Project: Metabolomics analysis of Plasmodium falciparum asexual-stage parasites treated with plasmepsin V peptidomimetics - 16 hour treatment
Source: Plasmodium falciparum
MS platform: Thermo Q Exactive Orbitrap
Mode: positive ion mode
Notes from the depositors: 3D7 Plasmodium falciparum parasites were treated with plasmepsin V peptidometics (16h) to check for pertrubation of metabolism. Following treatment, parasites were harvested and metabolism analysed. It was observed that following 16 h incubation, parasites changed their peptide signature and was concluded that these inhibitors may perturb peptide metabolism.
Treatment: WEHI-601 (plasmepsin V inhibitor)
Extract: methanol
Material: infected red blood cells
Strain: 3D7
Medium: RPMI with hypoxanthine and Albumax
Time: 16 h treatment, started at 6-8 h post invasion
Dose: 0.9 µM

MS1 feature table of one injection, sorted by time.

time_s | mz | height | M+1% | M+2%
913 | 344.031 | 5.0e4 | - | -
913 | 714.610 | 4.9e4 | - | -
913 | 508.666 | 4.4e4 | - | -
913 | 240.873 | 4.3e4 | - | -
914 | 110.071 | 1.4e5 | - | -
914 | 646.043 | 7.7e4 | - | -
914 | 809.608 | 6.5e4 | - | -
914 | 296.115 | 5.8e4 | - | -
914 | 658.676 | 5.6e4 | - | -
914 | 421.173 | 5.0e4 | - | -
914 | 308.928 | 4.7e4 | - | -
914 | 708.751 | 4.0e4 | - | -
915 | 858.586 | 8.9e4 | - | -
915 | 380.784 | 6.8e4 | - | -
915 | 608.087 | 6.8e4 | - | -
915 | 148.039 | 4.7e4 | - | -
915 | 988.549 | 4.1e4 | - | -
915 | 888.589 | 3.6e4 | - | -
916 | 176.859 | 4.6e4 | - | -
917 | 472.321 | 8.3e4 | - | -
917 | 222.112 | 5.7e4 | - | -
917 | 788.629 | 5.1e4 | - | -
917 | 302.898 | 4.7e4 | - | -
918 | 576.699 | 1.8e5 | - | -
918 | 978.520 | 7.7e4 | - | -
918 | 707.655 | 7.3e4 | - | -
918 | 341.192 | 6.4e4 | - | -
918 | 860.586 | 5.1e4 | - | -
918 | 683.997 | 3.6e4 | - | -
919 | 372.751 | 1.2e5 | - | -
919 | 1078.476 | 5.5e4 | - | -
919 | 88.075 | 4.3e4 | - | -
919 | 640.698 | 2.7e5 | - | -
919 | 456.351 | 7.4e4 | - | -
919 | 227.114 | 5.1e4 | - | -
919 | 1009.520 | 4.8e4 | - | -
919 | 267.129 | 4.6e4 | - | -
919 | 742.651 | 4.6e4 | - | -
919 | 263.052 | 4.1e4 | - | -
919 | 989.545 | 4.1e4 | - | -
919 | 278.063 | 4.0e4 | - | -
919 | 301.008 | 3.7e4 | - | -
919 | 595.676 | 3.7e4 | - | -
920 | 138.919 | 3.2e5 | - | -
920 | 428.036 | 1.9e5 | - | -
920 | 452.698 | 1.6e5 | - | -
920 | 577.699 | 7.1e4 | - | -
920 | 140.917 | 6.5e4 | - | -
920 | 266.134 | 5.5e4 | - | -
920 | 216.063 | 4.8e4 | - | -
920 | 790.628 | 3.9e4 | - | -
921 | 538.744 | 3.1e5 | 7 | 45
921 | 440.786 | 1.8e5 | - | -
921 | 614.655 | 7.9e4 | - | -
921 | 298.993 | 7.7e4 | - | -
921 | 977.520 | 4.5e4 | - | -
921 | 240.873 | 4.4e4 | - | -
921 | 104.107 | 3.6e4 | - | -
922 | 96.928 | 2.6e5 | - | -
922 | 234.839 | 2.4e5 | - | -
922 | 840.609 | 1.9e5 | - | -
922 | 243.026 | 5.6e4 | - | -
922 | 1090.500 | 4.8e4 | - | -
922 | 1007.521 | 4.2e4 | - | -
922 | 477.746 | 4.1e4 | - | -
922 | 526.722 | 4.0e4 | - | -
922 | 343.598 | 4.0e4 | - | -
922 | 741.656 | 3.6e4 | - | -
923 | 876.567 | 1.3e5 | - | -
923 | 273.073 | 6.3e4 | - | -
923 | 958.540 | 6.0e4 | - | -
923 | 959.542 | 5.9e4 | - | -
923 | 552.655 | 4.8e4 | - | -
923 | 332.788 | 4.2e4 | - | -
923 | 236.838 | 3.7e4 | - | -
923 | 429.240 | 3.6e4 | - | -
924 | 387.010 | 2.0e5 | 9 | -
924 | 340.828 | 1.9e5 | - | -
924 | 709.651 | 5.5e4 | - | -
924 | 916.518 | 5.4e4 | - | -
924 | 462.921 | 4.1e4 | - | -
924 | 1089.494 | 3.9e4 | - | -
925 | 349.054 | 2.9e5 | 14 | -
925 | 478.741 | 1.8e5 | - | -
925 | 778.609 | 1.3e5 | - | -
925 | 424.966 | 8.4e4 | - | -
925 | 807.609 | 6.0e4 | - | -
925 | 336.948 | 6.0e4 | - | -
925 | 909.564 | 5.8e4 | - | -
925 | 716.610 | 5.7e4 | - | -
925 | 680.649 | 5.0e4 | - | -
925 | 245.978 | 3.9e4 | - | -
925 | 195.065 | 3.9e4 | - | -
925 | 196.133 | 3.8e4 | - | -
926 | 738.656 | 2.8e5 | - | -
926 | 378.214 | 2.0e5 | - | -
926 | 360.238 | 2.0e5 | 35 | -
926 | 414.742 | 1.8e5 | - | -
926 | 493.299 | 1.2e5 | - | -
926 | 465.992 | 8.4e4 | - | -
926 | 627.676 | 7.4e4 | - | -
926 | 1076.477 | 6.0e4 | - | -
926 | 212.074 | 5.2e4 | - | -
926 | 175.119 | 4.9e4 | - | -
926 | 137.046 | 4.7e4 | - | -
926 | 177.091 | 4.6e4 | - | -
926 | 412.795 | 3.7e4 | - | -
927 | 476.743 | 3.7e5 | - | -
927 | 265.131 | 3.3e5 | - | -
927 | 740.654 | 1.9e5 | - | -
927 | 245.186 | 5.9e4 | - | -
927 | 246.916 | 5.0e4 | - | -
927 | 503.948 | 4.2e4 | - | -
928 | 676.655 | 3.1e5 | 29 | -
928 | 416.741 | 9.3e4 | - | -
928 | 195.122 | 9.1e4 | - | -
928 | 842.606 | 6.4e4 | - | -
928 | 298.813 | 4.9e4 | - | -
928 | 497.336 | 4.0e4 | - | -
929 | 857.589 | 6.0e4 | - | -
929 | 398.324 | 6.0e4 | - | -
929 | 645.654 | 4.4e4 | - | -
929 | 880.563 | 4.2e4 | - | -
929 | 480.740 | 3.9e4 | - | -
929 | 269.194 | 3.7e4 | - | -
930 | 789.631 | 6.7e4 | - | -
930 | 877.566 | 6.6e4 | - | -
930 | 176.859 | 5.1e4 | - | -
930 | 595.677 | 4.6e4 | - | -
930 | 383.216 | 4.6e4 | - | -
930 | 284.872 | 4.2e4 | - | -
930 | 752.565 | 4.0e4 | - | -
930 | 442.184 | 3.5e4 | - | -
931 | 578.697 | 1.2e5 | - | -
931 | 878.565 | 1.2e5 | - | -
931 | 269.053 | 6.4e4 | - | -
931 | 160.181 | 6.3e4 | - | -
931 | 379.214 | 5.0e4 | - | -
932 | 180.871 | 1.2e5 | - | -
932 | 177.879 | 9.8e4 | - | -
932 | 347.084 | 6.0e4 | - | -
932 | 340.327 | 4.8e4 | - | -
932 | 231.185 | 4.3e4 | - | -
932 | 176.901 | 4.1e4 | - | -
932 | 590.610 | 4.1e4 | - | -
932 | 171.005 | 3.8e4 | - | -
932 | 498.401 | 3.5e4 | - | -
933 | 370.753 | 2.7e5 | - | -
933 | 708.654 | 9.0e4 | - | -
933 | 233.102 | 7.6e4 | - | -
933 | 454.698 | 7.3e4 | - | -
933 | 309.129 | 5.5e4 | - | -
933 | 1109.477 | 4.5e4 | - | -
933 | 299.712 | 4.0e4 | - | -
933 | 374.749 | 3.6e4 | - | -
934 | 678.654 | 1.8e5 | - | -
934 | 231.122 | 4.9e4 | - | -
934 | 132.065 | 4.3e4 | - | -
934 | 682.518 | 4.1e4 | - | -
934 | 926.545 | 3.6e4 | - | -
935 | 96.928 | 2.9e5 | - | -
935 | 278.829 | 2.5e5 | - | -
935 | 198.923 | 1.3e5 | - | -
935 | 514.699 | 1.0e5 | - | -
935 | 378.716 | 7.7e4 | - | -
935 | 642.696 | 7.5e4 | - | -
935 | 349.766 | 6.8e4 | - | -
935 | 727.631 | 6.4e4 | - | -
935 | 639.702 | 6.3e4 | - | -
935 | 958.541 | 6.0e4 | - | -
935 | 340.203 | 5.7e4 | - | -
935 | 302.565 | 5.5e4 | - | -
935 | 235.092 | 5.1e4 | - | -
935 | 516.697 | 5.1e4 | - | -
935 | 209.068 | 4.1e4 | - | -
936 | 100.112 | 9.8e4 | - | -
936 | 251.164 | 7.9e4 | - | -
936 | 194.877 | 7.3e4 | - | -
936 | 777.610 | 7.2e4 | - | -
936 | 527.721 | 5.4e4 | - | -
936 | 213.177 | 4.9e4 | - | -
936 | 1058.503 | 4.7e4 | - | -
936 | 177.099 | 4.6e4 | - | -
936 | 193.143 | 4.5e4 | - | -
936 | 327.008 | 4.3e4 | - | -
936 | 163.133 | 4.0e4 | - | -
937 | 333.145 | 1.1e5 | - | -
937 | 657.677 | 6.0e4 | - | -
937 | 88.039 | 4.2e4 | - | -
937 | 1039.522 | 4.0e4 | - | -
937 | 229.022 | 3.7e4 | - | -
937 | 252.014 | 3.7e4 | - | -
937 | 113.071 | 3.7e4 | - | -
937 | 336.140 | 3.6e4 | - | -
938 | 187.000 | 2.3e5 | - | -
938 | 195.102 | 2.2e5 | - | -
938 | 181.961 | 1.6e5 | - | -
938 | 204.005 | 1.4e5 | - | -
938 | 278.080 | 1.4e5 | - | -
938 | 144.006 | 1.3e5 | - | -
